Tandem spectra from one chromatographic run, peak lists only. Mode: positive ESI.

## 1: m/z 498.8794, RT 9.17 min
497.315   801;
496.318   741;
431.301   657;
430.298   2234;
429.296   10000;
270.966   657;
226.953   1493;
158.965   2581;
144.991   621;
126.089   812

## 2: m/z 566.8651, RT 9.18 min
430.295   4163;
429.295   10000;
428.243   743;
279.132   967;
227.952   743;
226.949   5874;
185.003   830;
181.129   917;
158.964   3062;
129.056   756

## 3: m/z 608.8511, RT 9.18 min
543.398   1847;
539.314   1910;
350.278   1942;
336.929   2166;
249.113   1815;
230.940   1910;
200.953   10000;
172.116   1975;
139.078   1910;
95.048   1815

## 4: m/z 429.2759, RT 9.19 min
427.296   3904;
312.298   3172;
311.293   3050;
226.951   5182;
205.046   6100;
160.965   3842;
158.964   10000;
111.040   4268;
109.101   7625;
90.970   2928

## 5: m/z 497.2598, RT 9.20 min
495.299   10000;
469.843   1005;
430.299   1960;
429.295   7544;
226.952   1761;
205.044   1216;
198.048   782;
189.091   782;
158.964   4155;
90.975   794

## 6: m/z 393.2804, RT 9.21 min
282.175   1048;
281.174   2915;
220.154   1572;
216.993   1093;
152.028   1116;
150.023   1207;
149.024   10000;
125.056   1161;
123.081   1185;
109.100   1161

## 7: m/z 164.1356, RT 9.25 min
149.120   2505;
136.110   991;
135.104   6226;
134.096   10000;
133.077   1084;
120.080   2954;
119.075   1140;
107.083   1084;
95.118   1047;
91.059   1084

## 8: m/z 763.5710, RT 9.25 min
695.447   990;
395.301   967;
394.301   1604;
393.297   10000;
354.893   740;
336.919   1149;
231.218   842;
226.952   1149;
200.952   1115;
184.072   1615

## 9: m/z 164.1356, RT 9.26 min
150.125   1214;
149.119   3215;
148.110   2380;
146.096   1381;
136.109   1214;
135.102   10000;
134.097   7764;
121.093   1095;
120.080   2786;
109.086   1095

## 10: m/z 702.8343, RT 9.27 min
634.345   2018;
434.923   1901;
430.915   2251;
417.316   1783;
404.908   1725;
362.923   5117;
294.945   4941;
277.057   2018;
226.949   10000;
90.973   1725

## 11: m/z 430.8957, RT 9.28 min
429.320   1404;
385.261   1521;
332.220   1608;
311.290   1492;
257.132   1754;
226.951   4036;
184.889   1578;
158.963   10000;
121.104   1871;
91.980   1550

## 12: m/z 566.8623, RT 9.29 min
522.379   890;
501.362   925;
497.373   908;
373.216   1012;
312.889   1012;
291.121   1152;
226.949   10000;
200.951   1169;
158.964   2688;
133.093   855

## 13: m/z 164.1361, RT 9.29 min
162.129   1360;
151.124   1033;
149.122   1033;
148.156   1133;
148.113   2065;
135.104   10000;
134.095   8940;
121.089   1260;
120.079   3225;
106.065   1838

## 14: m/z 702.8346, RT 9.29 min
633.457   1006;
497.328   968;
439.225   968;
430.913   1670;
364.940   1082;
362.929   1575;
294.935   1025;
228.958   1063;
226.949   10000;
158.964   1025

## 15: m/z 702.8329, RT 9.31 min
616.453   1055;
438.493   1107;
437.342   967;
362.923   2742;
347.115   1002;
337.117   949;
294.936   1968;
227.955   1037;
226.949   10000;
158.964   967

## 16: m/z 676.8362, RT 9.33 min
673.460   1787;
607.443   1450;
520.523   1683;
472.907   3186;
430.919   1969;
404.913   3911;
336.926   10000;
226.948   2150;
217.073   1554;
200.954   2566

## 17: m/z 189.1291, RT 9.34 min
174.111   1788;
149.118   4106;
147.095   1788;
135.101   1523;
134.095   10000;
131.966   1722;
124.079   1788;
121.094   2549;
121.078   1490;
106.906   2252

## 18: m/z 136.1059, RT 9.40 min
136.110   3865;
134.097   854;
122.090   1920;
121.088   10000;
120.079   5396;
108.072   602;
107.072   1113;
106.064   1372;
94.063   709;
92.070   579

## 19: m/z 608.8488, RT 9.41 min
606.430   1810;
605.428   2563;
589.463   2395;
329.172   1727;
315.198   1978;
265.965   2368;
265.137   2869;
200.950   10000;
184.091   1560;
129.985   1810

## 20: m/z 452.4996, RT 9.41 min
351.182   6999;
292.201   6496;
263.224   7749;
249.904   6999;
235.128   8122;
231.116   6496;
193.055   7749;
167.102   10000;
147.078   6748;
111.044   7749

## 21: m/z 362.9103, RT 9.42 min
361.257   8257;
264.143   3913;
240.049   5976;
232.042   5000;
231.061   5544;
230.048   5107;
226.953   10000;
159.995   3476;
158.964   7714;
90.976   5757

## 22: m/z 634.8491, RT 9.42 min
497.325   1813;
439.510   1274;
430.915   3027;
429.303   1573;
362.927   1793;
320.864   1434;
226.951   10000;
181.059   1274;
167.074   1394;
158.963   3425

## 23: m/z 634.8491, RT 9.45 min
631.372   1219;
520.517   1426;
430.914   2666;
420.882   1178;
362.925   5684;
294.944   2169;
227.970   1219;
226.950   10000;
158.961   1219;
119.054   1178

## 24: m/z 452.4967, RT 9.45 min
409.242   9531;
331.141   7969;
268.202   10000;
226.953   8281;
226.177   9688;
200.244   8438;
149.096   8750;
125.090   7812;
115.080   8906;
111.080   8750

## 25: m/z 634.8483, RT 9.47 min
632.472   1003;
497.360   922;
441.218   826;
362.924   2101;
262.219   813;
226.950   10000;
158.963   2805;
150.125   948;
135.096   826;
109.063   948

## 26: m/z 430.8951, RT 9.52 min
429.264   1317;
310.279   1288;
294.175   1348;
284.000   1616;
228.957   1257;
226.953   1288;
174.952   1527;
159.967   1527;
158.964   10000;
90.976   1886

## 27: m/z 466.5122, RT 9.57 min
464.332   9715;
447.422   7971;
291.149   7686;
284.120   7102;
243.289   7394;
237.105   7394;
226.950   10000;
211.130   7102;
151.105   7971;
133.098   6814

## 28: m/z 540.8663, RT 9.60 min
507.366   1638;
469.326   2147;
457.330   1469;
406.300   1469;
383.331   1384;
377.308   1497;
226.948   3503;
201.953   1554;
200.951   10000;
158.965   1384

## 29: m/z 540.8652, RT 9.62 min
539.283   1152;
538.338   1250;
521.298   1016;
475.346   1113;
461.255   938;
293.002   1133;
288.993   957;
269.860   1094;
201.949   2109;
200.951   10000

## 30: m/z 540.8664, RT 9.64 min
473.356   1326;
457.323   1696;
336.927   1152;
310.917   1108;
261.034   1108;
239.963   1108;
226.945   1130;
200.951   10000;
197.976   1261;
158.962   2108

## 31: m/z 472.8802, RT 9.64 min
471.353   2036;
471.324   2350;
470.524   1566;
441.275   1985;
336.918   1332;
270.975   1566;
267.983   1697;
200.951   10000;
181.088   1671;
172.102   1593

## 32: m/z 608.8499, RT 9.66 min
472.904   1678;
447.901   2399;
404.918   3740;
336.929   10000;
271.006   1439;
268.935   2542;
265.975   1655;
259.186   1895;
226.959   2830;
200.952   5781

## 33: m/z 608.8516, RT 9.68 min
539.379   1918;
538.146   1394;
421.340   1525;
378.925   1591;
336.926   3311;
270.129   1482;
266.959   1613;
265.965   1416;
200.950   10000;
158.964   1285

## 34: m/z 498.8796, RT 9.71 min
496.251   1050;
431.262   1256;
392.313   1050;
333.280   1461;
317.036   1050;
245.092   1073;
226.952   7217;
216.920   1027;
192.105   1096;
158.965   10000

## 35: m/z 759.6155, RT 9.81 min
393.296   1064;
392.320   3499;
391.392   1064;
391.318   10000;
352.900   1129;
336.925   1437;
328.127   888;
243.941   932;
226.950   3970;
184.069   1283

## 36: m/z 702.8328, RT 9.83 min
635.490   759;
550.970   619;
432.927   638;
430.912   1707;
362.926   3562;
323.052   729;
294.937   1637;
245.210   759;
226.950   10000;
158.967   2096

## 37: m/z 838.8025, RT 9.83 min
566.886   1105;
498.998   1377;
498.899   3298;
455.323   1241;
430.913   10000;
362.925   7212;
294.938   3503;
226.950   5884;
158.967   1327;
117.088   1105

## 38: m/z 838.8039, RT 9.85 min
634.878   1206;
498.897   1621;
431.914   1093;
430.911   10000;
362.925   4937;
336.922   1294;
227.955   1105;
226.949   4133;
176.977   992;
158.962   2274

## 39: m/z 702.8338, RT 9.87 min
650.857   508;
569.381   608;
431.304   550;
430.911   1875;
363.927   867;
362.926   2700;
294.936   1225;
227.955   742;
226.951   10000;
158.963   725

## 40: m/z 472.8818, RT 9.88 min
471.337   2111;
405.326   1006;
389.300   909;
336.922   1250;
266.965   893;
265.961   1055;
226.952   942;
200.951   10000;
197.973   1152;
132.988   893

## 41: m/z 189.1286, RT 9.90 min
174.121   1315;
172.108   1197;
160.110   1315;
160.093   1737;
150.122   1455;
149.119   6196;
148.112   1409;
135.097   1643;
134.097   10000;
121.087   1526

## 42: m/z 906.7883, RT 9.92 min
637.084   1537;
634.878   3164;
566.886   3992;
499.904   1790;
498.894   3647;
430.911   10000;
362.926   7456;
226.950   7246;
200.957   2798;
133.001   1490

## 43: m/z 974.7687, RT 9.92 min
770.871   2000;
760.835   2094;
702.868   2563;
634.857   3157;
566.884   9092;
498.904   5752;
430.913   10000;
362.928   6689;
294.938   4250;
226.951   9814

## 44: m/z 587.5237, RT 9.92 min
515.407   8316;
503.370   6735;
473.305   5893;
445.290   6314;
418.334   6735;
413.273   5999;
391.277   5791;
263.157   6105;
200.948   8839;
158.962   10000

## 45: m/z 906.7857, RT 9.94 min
711.408   1449;
676.867   1290;
566.885   3611;
498.900   2976;
472.918   1329;
430.910   10000;
362.924   4009;
242.921   1310;
226.953   4583;
158.962   2937

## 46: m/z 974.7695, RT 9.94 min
704.318   1899;
702.879   3716;
634.881   2374;
566.890   8491;
498.897   3574;
430.912   10000;
362.930   3213;
294.937   1927;
265.960   2290;
226.947   8296

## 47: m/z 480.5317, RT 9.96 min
437.342   6912;
369.191   7037;
312.084   8888;
271.317   8020;
243.279   7281;
242.292   10000;
240.059   5925;
200.949   5925;
158.962   5925;
97.102   7281

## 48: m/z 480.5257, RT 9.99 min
479.020   10000;
478.533   8460;
478.110   8312;
413.253   8001;
347.304   8001;
270.312   10000;
242.282   8001;
222.154   7846;
200.946   8157;
135.073   9541

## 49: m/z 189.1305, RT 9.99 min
175.131   1461;
173.109   1436;
172.113   1179;
160.111   1333;
150.126   1154;
149.122   4307;
135.099   3052;
134.096   10000;
118.064   1410;
116.966   1333

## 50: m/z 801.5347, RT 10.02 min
598.852   2693;
527.364   2238;
430.921   3987;
419.344   3042;
417.315   2517;
362.922   2798;
320.853   2273;
314.882   2343;
265.966   2761;
226.953   10000

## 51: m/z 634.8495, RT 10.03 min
430.934   967;
430.835   864;
362.927   1683;
294.941   1105;
255.209   777;
227.957   777;
226.951   10000;
226.839   622;
213.083   587;
158.965   3438

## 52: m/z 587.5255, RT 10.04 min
572.419   4173;
405.366   4478;
301.215   3620;
244.950   3804;
227.962   3866;
226.949   5214;
207.098   3804;
200.952   7731;
184.887   3742;
158.964   10000

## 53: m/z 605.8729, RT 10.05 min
603.414   2520;
473.371   1876;
434.900   1609;
364.283   1582;
336.923   2252;
265.970   2708;
226.950   5815;
216.924   1770;
200.952   10000;
158.960   1849

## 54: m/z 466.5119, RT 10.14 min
335.176   4581;
333.168   4668;
297.169   5332;
230.921   6917;
228.966   5000;
226.949   6083;
208.070   4415;
173.051   4834;
158.965   10000;
129.986   4332

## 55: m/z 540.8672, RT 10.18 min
474.352   1556;
408.318   1273;
337.924   1344;
337.153   1250;
331.849   1462;
226.951   2546;
201.961   1321;
200.951   10000;
158.963   2100;
129.987   2358

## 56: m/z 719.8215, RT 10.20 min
378.912   4385;
362.921   3352;
337.950   1843;
294.933   1760;
265.960   3127;
242.920   3938;
239.961   2123;
226.950   10000;
198.959   1871;
184.081   2262

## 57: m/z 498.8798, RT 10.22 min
497.316   808;
496.568   1368;
481.834   769;
294.939   730;
228.959   782;
226.951   7612;
197.089   834;
159.964   704;
158.964   10000;
90.977   873

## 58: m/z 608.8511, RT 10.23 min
606.424   1885;
561.354   1675;
292.297   1727;
270.970   1754;
268.947   1910;
265.965   1780;
226.951   2695;
200.953   10000;
158.965   2434;
129.987   1624

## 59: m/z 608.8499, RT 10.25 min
606.396   1028;
540.359   1180;
498.892   1012;
472.900   1299;
404.912   5449;
336.927   10000;
268.848   1012;
265.962   1063;
226.949   1670;
200.951   4233

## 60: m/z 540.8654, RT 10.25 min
475.365   673;
385.177   688;
317.217   960;
295.224   688;
291.951   1089;
265.961   702;
226.946   1561;
200.953   10000;
158.963   1833;
129.986   1261

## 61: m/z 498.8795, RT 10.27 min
497.324   986;
429.330   891;
425.298   1049;
423.232   891;
227.947   1320;
226.952   6533;
189.050   826;
159.966   1351;
158.964   10000;
90.976   2654

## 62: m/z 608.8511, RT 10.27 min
605.865   2177;
543.401   2397;
484.374   2208;
337.926   3250;
336.927   8833;
266.964   2051;
226.950   10000;
200.952   8042;
158.963   3059;
110.029   2145

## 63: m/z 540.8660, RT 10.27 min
462.383   1704;
376.936   1787;
336.923   1984;
280.856   1676;
266.971   1620;
226.949   4106;
200.952   10000;
197.975   1704;
132.987   1899;
129.991   1648

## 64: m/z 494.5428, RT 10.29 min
492.564   8181;
492.538   4547;
462.372   4547;
441.214   6180;
288.057   4547;
256.294   4909;
235.126   5000;
226.950   10000;
217.939   4547;
137.132   5638

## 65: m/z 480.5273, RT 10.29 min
478.515   8379;
394.291   10000;
371.194   8379;
325.149   8919;
278.846   9460;
256.301   6891;
226.953   7431;
196.095   10000;
132.988   8919;
107.966   9185

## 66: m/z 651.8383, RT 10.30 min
362.940   1653;
352.834   2017;
337.940   1569;
316.179   1793;
294.934   2465;
243.943   2549;
226.952   10000;
208.915   1625;
203.037   1709;
158.966   5156

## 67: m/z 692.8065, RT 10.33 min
690.477   1909;
541.892   1945;
354.084   1875;
353.092   2153;
285.929   2361;
270.990   1979;
226.951   10000;
216.920   3020;
200.952   4861;
134.999   4097

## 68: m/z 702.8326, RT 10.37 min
498.893   698;
430.915   1791;
362.928   3347;
322.939   645;
294.942   1146;
228.956   1003;
227.953   833;
226.950   10000;
193.089   662;
158.962   2256

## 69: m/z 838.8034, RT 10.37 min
566.889   1373;
557.875   967;
498.902   2386;
431.913   1436;
430.916   8970;
363.939   1451;
362.924   5181;
294.938   2839;
226.950   10000;
158.963   2372

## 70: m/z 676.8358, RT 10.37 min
540.890   2424;
472.903   2856;
404.914   4004;
401.929   1732;
362.926   2705;
336.924   10000;
270.974   1970;
265.966   3723;
226.949   3376;
200.950   2727

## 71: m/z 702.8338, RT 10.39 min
437.206   453;
430.910   1348;
362.927   1970;
306.884   363;
294.940   1469;
228.955   417;
227.105   399;
226.950   10000;
200.945   646;
158.963   858

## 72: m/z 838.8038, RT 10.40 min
768.583   1152;
702.863   1257;
634.853   1076;
566.887   1637;
499.914   1531;
430.912   7759;
417.926   1046;
362.925   10000;
294.937   2759;
226.950   8472

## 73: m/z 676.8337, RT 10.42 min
593.500   1655;
472.896   3357;
430.919   1462;
404.920   4197;
401.945   2469;
388.836   1606;
336.929   10000;
265.993   1487;
226.949   3167;
158.960   2661

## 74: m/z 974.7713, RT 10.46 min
702.846   2297;
634.882   3242;
607.468   1396;
567.899   1621;
566.894   7207;
498.905   4639;
430.912   10000;
362.929   7568;
294.936   2544;
226.954   8130

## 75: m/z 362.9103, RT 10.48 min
240.052   1357;
230.060   1298;
228.956   1622;
226.951   2920;
159.966   1652;
158.965   10000;
158.938   1622;
149.141   1593;
149.116   1622;
90.977   2124

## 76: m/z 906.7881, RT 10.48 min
566.892   2781;
499.918   1176;
498.909   7236;
431.938   1423;
430.920   10000;
362.931   7002;
294.936   1655;
265.963   1804;
226.954   3030;
158.965   2517

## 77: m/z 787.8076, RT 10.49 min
580.273   2188;
447.355   2084;
430.920   4514;
379.926   2881;
378.933   2048;
362.928   3057;
336.929   2812;
310.919   3506;
265.964   2048;
226.952   10000

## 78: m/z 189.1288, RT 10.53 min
175.130   1182;
174.131   1576;
161.106   1292;
160.112   2605;
159.089   1313;
150.120   1292;
149.118   3916;
146.099   1356;
134.095   10000;
115.049   1270

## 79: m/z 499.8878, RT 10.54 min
497.569   1084;
497.282   740;
366.902   753;
230.923   1722;
227.960   778;
226.950   8711;
160.965   1021;
159.964   740;
158.963   10000;
90.977   651

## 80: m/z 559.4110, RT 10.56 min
361.224   6701;
336.929   6903;
286.897   8349;
265.962   6701;
243.946   5875;
226.949   10000;
218.917   7527;
209.117   5567;
200.952   6286;
158.961   7215

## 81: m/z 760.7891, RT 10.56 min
494.564   4316;
432.919   1757;
430.918   2317;
422.927   1805;
362.924   1926;
354.888   2512;
352.892   2195;
226.949   10000;
216.916   4609;
158.959   4219

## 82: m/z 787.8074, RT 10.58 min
472.910   2842;
448.893   2157;
430.915   2773;
379.909   2466;
378.911   4487;
362.932   3047;
243.944   2192;
242.922   3699;
226.951   10000;
158.964   3767

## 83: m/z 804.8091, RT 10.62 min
802.556   1497;
733.526   1567;
430.919   2827;
394.915   2067;
394.902   1639;
362.921   2993;
336.927   2280;
318.223   1663;
265.953   1687;
226.948   10000

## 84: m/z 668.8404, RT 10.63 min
637.842   1168;
533.467   1323;
499.892   1478;
430.911   1615;
404.912   1206;
362.923   3113;
336.929   1168;
294.941   1790;
226.948   10000;
158.962   1965

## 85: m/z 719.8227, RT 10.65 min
515.764   2197;
430.907   2549;
378.899   4714;
362.923   4683;
265.958   2197;
243.941   2834;
242.934   2166;
226.951   10000;
200.946   2292;
158.965   4109

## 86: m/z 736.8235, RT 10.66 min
734.579   1957;
634.876   2112;
500.897   2050;
430.907   4348;
379.925   1802;
362.926   4006;
226.950   10000;
158.968   2112;
106.949   1677;
90.975   1925

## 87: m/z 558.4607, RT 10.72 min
555.443   3777;
369.123   3710;
336.929   4239;
247.174   4902;
230.926   3577;
226.946   9672;
221.220   3643;
216.922   5564;
200.962   3777;
158.964   10000

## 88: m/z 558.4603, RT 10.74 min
556.490   2194;
447.310   2194;
320.174   1999;
285.285   1960;
270.280   2194;
226.950   4314;
216.920   5134;
200.948   2784;
158.963   10000;
107.966   2078

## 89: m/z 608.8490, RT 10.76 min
336.921   1558;
243.942   993;
226.951   3630;
200.952   10000;
197.974   1130;
161.013   1182;
158.961   1010;
135.006   1250;
132.987   1182;
129.987   1301

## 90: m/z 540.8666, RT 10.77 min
412.289   1401;
411.251   1455;
265.955   2668;
252.993   1644;
226.948   2588;
200.950   10000;
161.134   1482;
158.961   1752;
132.989   2048;
129.988   4583

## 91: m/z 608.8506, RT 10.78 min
507.387   1384;
341.207   1406;
336.935   3259;
279.161   1451;
265.958   1942;
239.134   1384;
226.946   3237;
200.951   10000;
158.962   2634;
135.002   1541

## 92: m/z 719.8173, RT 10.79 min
430.917   1798;
362.928   2988;
311.936   1663;
310.932   2561;
294.941   1753;
265.963   2742;
243.937   2180;
226.948   10000;
158.968   1393;
151.974   1416

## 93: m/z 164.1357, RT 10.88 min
149.118   3286;
148.112   2742;
147.106   1230;
135.103   10000;
134.096   9438;
122.087   1143;
121.090   1266;
120.079   2443;
117.054   1283;
103.052   2109

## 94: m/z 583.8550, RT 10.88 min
581.467   1975;
265.964   1787;
244.971   1818;
243.945   3699;
226.951   10000;
200.951   2571;
150.132   2195;
107.962   1912;
106.959   1630;
90.979   2101

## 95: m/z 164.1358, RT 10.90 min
149.121   1192;
148.112   1979;
136.108   1366;
135.104   10000;
134.096   4700;
133.090   1331;
132.074   787;
120.081   3506;
106.065   741;
103.061   753

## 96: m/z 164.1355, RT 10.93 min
149.120   2260;
148.112   4392;
146.098   781;
136.109   2483;
135.104   8257;
134.097   10000;
121.085   879;
120.081   2581;
106.071   739;
94.062   879

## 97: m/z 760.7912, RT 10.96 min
583.893   2124;
566.881   2385;
556.851   5034;
540.901   2712;
494.560   2778;
490.882   2354;
430.912   2484;
420.886   3757;
352.898   2778;
226.953   10000

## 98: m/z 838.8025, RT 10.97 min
634.875   1316;
566.893   1172;
498.907   5229;
430.915   9380;
363.935   1448;
362.930   5610;
294.940   2524;
227.952   1113;
226.952   10000;
200.953   1448

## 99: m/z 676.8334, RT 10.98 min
540.890   2639;
472.899   6133;
469.934   2362;
446.902   2025;
404.918   5244;
401.936   3496;
336.929   10000;
265.965   3220;
226.948   3098;
158.976   2271

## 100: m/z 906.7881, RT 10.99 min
634.878   1478;
567.910   1445;
566.892   3672;
499.907   1047;
498.904   5049;
431.915   1578;
430.917   10000;
362.929   6660;
294.939   1096;
226.951   4634

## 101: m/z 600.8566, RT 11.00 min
599.137   1685;
566.893   3123;
498.903   3066;
430.915   4309;
362.929   5522;
329.959   2100;
294.946   1713;
257.955   1768;
226.951   10000;
159.970   2017

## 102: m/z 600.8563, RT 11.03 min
566.888   1577;
532.983   1357;
362.927   1917;
330.971   1158;
258.963   1317;
226.953   10000;
218.922   1238;
159.965   1277;
158.962   1737;
135.002   1138

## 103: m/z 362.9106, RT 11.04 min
349.174   1023;
339.040   1323;
240.050   922;
232.062   1143;
230.061   3628;
226.954   1444;
218.045   1624;
158.965   10000;
156.944   1042;
90.977   1243

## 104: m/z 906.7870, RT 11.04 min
838.835   1053;
702.853   976;
634.885   1536;
566.893   2150;
498.904   3433;
431.918   822;
430.915   10000;
362.927   2335;
226.952   5703;
158.964   1426

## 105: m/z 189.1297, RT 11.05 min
174.126   1440;
174.108   1875;
159.095   2065;
150.124   1711;
149.120   5762;
148.138   1793;
147.108   1576;
144.068   1440;
135.101   3044;
134.096   10000

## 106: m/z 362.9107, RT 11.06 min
318.217   2690;
317.179   2327;
295.119   3709;
257.118   2146;
240.058   4836;
231.062   2073;
230.067   3854;
226.948   6434;
158.964   10000;
90.978   2073

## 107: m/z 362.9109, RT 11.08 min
333.162   1219;
316.810   1080;
242.059   1219;
240.058   3020;
230.058   1690;
226.956   5376;
189.174   1136;
159.968   2521;
158.963   10000;
90.978   2299

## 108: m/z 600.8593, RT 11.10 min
535.465   1638;
533.455   2004;
498.907   2421;
430.909   3228;
394.893   1541;
379.922   1882;
362.933   5015;
294.946   3301;
226.953   10000;
158.963   3057

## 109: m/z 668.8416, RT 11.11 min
634.873   2208;
566.886   3220;
535.471   2700;
498.913   4785;
432.918   2883;
430.911   3804;
396.924   1687;
362.931   2915;
226.952   10000;
216.921   1779

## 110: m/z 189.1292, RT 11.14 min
174.111   1287;
173.111   1683;
159.085   1188;
149.120   6582;
148.110   1980;
135.091   1609;
134.096   10000;
120.077   1387;
110.057   1312;
94.079   1460

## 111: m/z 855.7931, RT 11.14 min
770.851   2013;
720.048   2208;
447.907   2338;
446.900   2532;
401.944   2629;
378.899   2208;
362.924   4092;
294.934   1980;
265.963   3604;
226.951   10000

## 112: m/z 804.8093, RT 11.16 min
801.440   1483;
667.838   1511;
623.066   1570;
567.929   1454;
556.885   1570;
430.924   4187;
362.938   4883;
270.977   1599;
265.194   1686;
226.956   10000

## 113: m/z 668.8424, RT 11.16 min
637.938   1635;
634.889   2228;
566.908   2037;
498.912   3435;
488.898   1398;
430.929   3792;
362.930   2866;
294.947   2559;
226.958   10000;
158.968   3269

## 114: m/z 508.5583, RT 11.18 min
394.260   3709;
393.316   3377;
310.978   3246;
293.275   3972;
275.215   4304;
242.304   3112;
230.958   4042;
226.971   7550;
158.976   10000;
121.110   4571

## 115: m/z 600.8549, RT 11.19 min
597.601   1235;
498.941   1621;
430.953   4922;
363.967   1235;
362.955   3030;
294.962   2297;
265.981   1332;
226.970   10000;
200.971   1255;
158.978   3147

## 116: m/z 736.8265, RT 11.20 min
634.960   4143;
567.955   2400;
566.969   3057;
566.954   2742;
498.965   4058;
431.978   2771;
430.970   4744;
362.976   2886;
294.976   2686;
226.981   10000

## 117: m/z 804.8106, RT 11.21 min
766.834   1494;
702.939   1898;
634.957   1721;
566.966   2379;
498.973   1417;
430.968   4734;
362.973   3013;
265.166   1519;
226.981   10000;
158.990   1469

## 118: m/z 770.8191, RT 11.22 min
566.993   818;
499.003   721;
432.021   640;
431.998   558;
430.995   5352;
363.993   1005;
362.993   6304;
294.994   2031;
226.992   10000;
158.992   670

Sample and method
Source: Acropora yongei
MS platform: maXis
Sample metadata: method: C18 UPLC, positive ESI, maXis Q-TOF; extract: 70% methanol; material: coral tissue extract
Study: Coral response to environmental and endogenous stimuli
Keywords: coral, bleaching, growth, ontogeny
Accession: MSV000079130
